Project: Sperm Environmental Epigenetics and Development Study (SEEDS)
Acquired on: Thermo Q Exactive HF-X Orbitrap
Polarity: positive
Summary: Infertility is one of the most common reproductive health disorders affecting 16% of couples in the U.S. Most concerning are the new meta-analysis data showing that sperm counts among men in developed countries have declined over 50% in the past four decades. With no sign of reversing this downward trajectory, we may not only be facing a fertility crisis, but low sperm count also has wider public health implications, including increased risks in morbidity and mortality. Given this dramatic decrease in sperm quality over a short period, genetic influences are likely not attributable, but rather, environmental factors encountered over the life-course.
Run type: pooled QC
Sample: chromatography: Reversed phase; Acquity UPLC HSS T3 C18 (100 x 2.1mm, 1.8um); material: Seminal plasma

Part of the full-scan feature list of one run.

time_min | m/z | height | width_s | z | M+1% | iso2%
5.45 | 810.1668 | 7.5e6 | 9 | - | - | -
5.45 | 648.9366 | 6.7e6 | 8 | - | - | -
5.45 | 809.9168 | 3.7e6 | 8 | 2 | 156 | -
5.45 | 810.6683 | 3.5e6 | 9 | - | - | -
5.45 | 95.0492 | 3.3e6 | 5 | - | - | -
5.45 | 463.5271 | 1.6e6 | 6 | - | - | -
5.45 | 463.2405 | 1.1e6 | 6 | - | - | -
5.48 | 643.5235 | 4.0e6 | 6 | - | - | -
5.48 | 803.9020 | 2.1e6 | 6 | - | - | -
5.51 | 300.1805 | 2.1e6 | 4 | - | - | -
5.53 | 295.1652 | 1.7e6 | 7 | - | - | -
5.53 | 520.2695 | 1.4e6 | 13 | - | - | -
5.55 | 190.0499 | 8.1e6 | 6 | - | - | -
5.55 | 406.2190 | 7.0e6 | 6 | - | - | -
5.55 | 149.0234 | 1.7e6 | 33 | - | - | -
5.55 | 519.8688 | 1.7e6 | 7 | - | - | -
5.55 | 127.0867 | 1.2e6 | 12 | - | - | -
5.57 | 748.1257 | 1.6e7 | 6 | - | - | -
5.57 | 598.7019 | 1.0e7 | 4 | - | - | -
5.57 | 747.8752 | 9.8e6 | 6 | 2 | 121 | -
5.57 | 258.1699 | 8.9e6 | 4 | - | - | -
5.57 | 598.9026 | 7.9e6 | 6 | - | - | -
5.57 | 598.5014 | 6.3e6 | 6 | - | - | -
5.57 | 649.8344 | 2.5e6 | 10 | - | - | -
5.57 | 163.0390 | 8.1e5 | 19 | - | - | -
5.60 | 120.0809 | 1.1e7 | 4 | - | - | -
5.60 | 166.0863 | 4.2e6 | 7 | - | - | -
5.60 | 650.0852 | 2.4e6 | 10 | - | - | -
5.60 | 520.0683 | 2.0e6 | 18 | - | - | -
5.63 | 621.3238 | 2.2e7 | 6 | - | - | -
5.63 | 621.0730 | 1.8e7 | 6 | 2 | 95 | -
5.63 | 497.2603 | 1.4e7 | 6 | - | - | -
5.63 | 497.4609 | 1.0e7 | 6 | - | - | -
5.63 | 497.0599 | 9.6e6 | 7 | - | - | -
5.63 | 621.8251 | 7.8e6 | 6 | - | - | -
5.63 | 648.5317 | 7.7e6 | 10 | - | - | -
5.63 | 648.7323 | 7.2e6 | 9 | - | - | -
5.63 | 648.9327 | 4.6e6 | 9 | - | - | -
5.63 | 497.6614 | 4.3e6 | 6 | - | - | -
5.63 | 540.6111 | 3.8e6 | 10 | - | - | -
5.63 | 828.4309 | 2.8e6 | 6 | - | - | -
5.63 | 532.2729 | 2.6e6 | 12 | - | - | -
5.63 | 497.8618 | 1.7e6 | 6 | - | - | -
5.63 | 197.0785 | 8.6e5 | 28 | - | - | -
5.65 | 173.0289 | 1.6e7 | 38 | - | - | -
5.65 | 163.9766 | 1.5e7 | 27 | 1 | 4 | -
5.65 | 434.2020 | 1.5e7 | 7 | - | - | -
5.65 | 139.0730 | 1.4e7 | 17 | - | - | -
5.68 | 130.0500 | 6.1e6 | 4 | - | - | -
5.68 | 302.1960 | 1.4e6 | 12 | - | - | -
5.68 | 136.0756 | 8.3e5 | 14 | - | - | -
5.70 | 186.1237 | 8.1e6 | 9 | - | - | -
5.70 | 430.9005 | 3.0e6 | 4 | - | - | -
5.70 | 313.1868 | 1.5e6 | 12 | - | - | -
5.70 | 211.1441 | 8.2e5 | 68 | - | - | -
5.73 | 304.2115 | 1.9e7 | 4 | - | - | -
5.73 | 511.2720 | 1.4e7 | 9 | - | - | -
5.73 | 659.3247 | 6.0e6 | 4 | 2 | 128 | -
5.73 | 522.5249 | 4.1e6 | 6 | - | - | -
5.73 | 524.2505 | 1.9e6 | 7 | - | - | -
5.75 | 517.2840 | 1.3e7 | 4 | - | - | -
5.75 | 157.0184 | 2.2e6 | 11 | - | - | -
5.75 | 650.0804 | 1.2e6 | 6 | - | - | -
5.80 | 554.7981 | 1.6e7 | 5 | - | - | -
5.80 | 862.8614 | 2.5e6 | 8 | - | - | -
5.80 | 752.2091 | 1.6e6 | 5 | - | - | -
5.80 | 752.3757 | 1.2e6 | 5 | - | - | -
5.80 | 902.2493 | 8.2e5 | 8 | - | - | -
5.83 | 648.7293 | 5.7e6 | 6 | - | - | -
5.83 | 648.9299 | 5.4e6 | 6 | - | - | -
5.83 | 648.5287 | 3.6e6 | 6 | - | - | -
5.83 | 649.1303 | 2.7e6 | 6 | - | - | -
5.83 | 623.3013 | 2.0e6 | 12 | - | - | -
5.83 | 649.3311 | 1.7e6 | 6 | - | - | -
5.83 | 811.1643 | 1.1e6 | 17 | - | - | -
5.85 | 512.9113 | 6.4e6 | 5 | - | - | -
5.85 | 384.9349 | 5.5e6 | 5 | - | - | -
5.85 | 819.3455 | 1.1e6 | 6 | - | - | -
5.88 | 536.4665 | 2.5e7 | 6 | - | - | -
5.88 | 537.0676 | 1.8e7 | 6 | - | - | -
5.88 | 163.9766 | 1.5e7 | 11 | - | - | -
5.88 | 537.2682 | 7.8e6 | 6 | - | - | -
5.88 | 893.4400 | 5.8e6 | 6 | 3 | 136 | -
5.88 | 443.8821 | 2.9e6 | 6 | 3 | 75 | -
5.90 | 286.1759 | 2.0e6 | 11 | - | - | -
5.90 | 535.6021 | 1.3e6 | 6 | 3 | 54 | -
5.90 | 694.7514 | 9.2e5 | 6 | - | - | -
5.93 | 511.2677 | 2.5e7 | 9 | - | - | -
5.93 | 120.0808 | 1.8e7 | 9 | - | - | -
5.93 | 285.1208 | 1.8e7 | 23 | - | - | -
5.93 | 732.3825 | 1.0e7 | 8 | - | - | -
5.93 | 481.7518 | 8.2e6 | 8 | - | - | -
5.93 | 480.2472 | 2.9e6 | 6 | - | - | -
5.93 | 656.8421 | 1.3e6 | 6 | - | - | -
5.93 | 308.1578 | 9.5e5 | 8 | - | - | -
5.93 | 665.5382 | 9.0e5 | 6 | - | - | -
5.95 | 320.1366 | 1.6e7 | 8 | - | - | -
5.95 | 675.5415 | 2.2e6 | 5 | - | - | -
5.95 | 675.3413 | 1.9e6 | 6 | - | - | -
5.95 | 675.1409 | 9.0e5 | 8 | - | - | -
